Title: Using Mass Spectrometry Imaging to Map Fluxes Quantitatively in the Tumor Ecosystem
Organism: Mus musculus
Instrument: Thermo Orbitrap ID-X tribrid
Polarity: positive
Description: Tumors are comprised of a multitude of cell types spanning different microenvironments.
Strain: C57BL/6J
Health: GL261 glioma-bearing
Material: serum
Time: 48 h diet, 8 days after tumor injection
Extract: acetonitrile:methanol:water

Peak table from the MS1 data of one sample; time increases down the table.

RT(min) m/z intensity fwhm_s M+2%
3.14 114.038 1.9e4 13 -
3.14 684.203 1.7e4 113 -
3.14 267.059 1.7e4 8 -
3.14 171.121 1.2e4 88 -
3.14 284.295 1.0e4 29 -
3.14 489.362 9.8e3 25 -
3.14 87.092 8.0e3 38 -
3.18 221.149 8.9e4 25 -
3.18 122.099 7.7e4 25 -
3.18 335.006 5.7e4 19 -
3.18 282.279 5.6e4 38 -
3.18 337.004 3.2e4 19 -
3.18 475.325 2.9e4 17 -
3.18 240.109 2.9e4 19 -
3.18 138.030 2.7e4 21 -
3.18 245.077 2.7e4 13 -
3.18 122.076 2.3e4 15 -
3.18 217.105 2.2e4 13 -
3.18 369.428 2.0e4 159 -
3.18 182.104 2.0e4 15 -
3.18 143.118 1.7e4 27 -
3.18 107.073 1.6e4 19 -
3.18 256.263 1.6e4 34 -
3.18 125.090 1.6e4 114 -
3.18 228.232 1.2e4 82 -
3.18 115.041 1.2e4 10 -
3.18 121.072 1.2e4 13 -
3.18 536.165 1.1e4 49 -
3.18 140.050 1.1e4 13 -
3.18 792.621 1.0e4 19 -
3.18 150.128 9.4e3 74 -
3.18 127.123 8.0e3 30 -
3.21 137.042 1.5e5 17 -
3.21 295.066 1.1e5 15 -
3.21 274.088 7.5e4 17 -
3.21 141.059 6.5e4 19 -
3.21 94.040 4.7e4 19 -
3.21 137.051 3.7e4 19 -
3.21 152.057 2.0e4 23 -
3.21 122.087 7.7e3 8 -
3.25 119.035 1.7e5 19 -
3.25 137.052 3.4e4 19 -
3.25 137.056 2.5e4 15 -
3.25 137.035 2.4e4 13 -
3.25 138.052 2.2e4 19 -
3.25 137.033 1.4e4 15 -
3.28 110.035 1.5e5 19 -
3.28 175.002 3.7e4 17 -
3.28 137.036 2.1e4 13 -
3.28 137.059 1.2e4 19 -
3.32 137.042 7.6e4 13 -
3.32 191.081 4.9e4 17 -
3.32 362.121 3.1e4 8 -
3.32 221.092 3.0e4 21 -
3.32 203.081 2.1e4 25 -
3.32 231.099 1.7e4 15 -
3.32 186.222 1.6e4 36 -
3.32 114.057 1.6e4 13 -
3.35 203.139 3.5e4 15 -
3.35 208.072 2.2e4 13 -
3.35 230.096 1.6e4 10 -
3.35 336.009 1.2e4 15 -
3.35 721.507 1.2e4 55 -
3.35 130.065 1.1e4 23 -
3.35 229.092 1.0e4 13 -
3.39 137.049 1.2e5 21 -
3.39 239.994 5.3e4 23 -
3.39 137.050 4.0e4 23 -
3.39 146.081 2.7e4 25 -
3.39 232.102 2.2e4 17 -
3.39 241.992 2.1e4 21 -
3.39 519.096 1.8e4 10 -
3.39 233.106 1.7e4 13 -
3.39 80.024 1.2e4 136 -
3.39 234.109 8.8e3 13 -
3.42 195.097 8.6e4 15 -
3.42 192.087 3.5e4 13 -
3.42 322.847 2.5e4 15 -
3.42 194.093 1.7e4 21 -
3.42 194.154 1.6e4 27 -
3.42 226.144 1.3e4 38 -
3.42 361.366 1.1e4 72 -
3.42 126.091 9.7e3 29 -
3.42 147.117 9.5e3 21 -
3.46 439.353 1.1e5 27 -
3.46 322.107 1.1e5 13 -
3.46 223.088 1.0e5 10 -
3.46 172.133 8.6e4 36 -
3.46 97.065 8.5e4 36 -
3.46 400.084 6.4e4 13 -
3.46 423.188 5.8e4 13 -
3.46 183.102 4.9e4 17 -
3.46 101.060 4.4e4 38 -
3.46 151.070 3.6e4 8 -
3.46 324.846 3.6e4 19 -
3.46 431.173 3.0e4 10 -
3.46 290.160 2.9e4 15 -
3.46 141.091 2.9e4 23 -
3.46 321.110 2.7e4 8 -
3.46 352.197 2.7e4 19 -
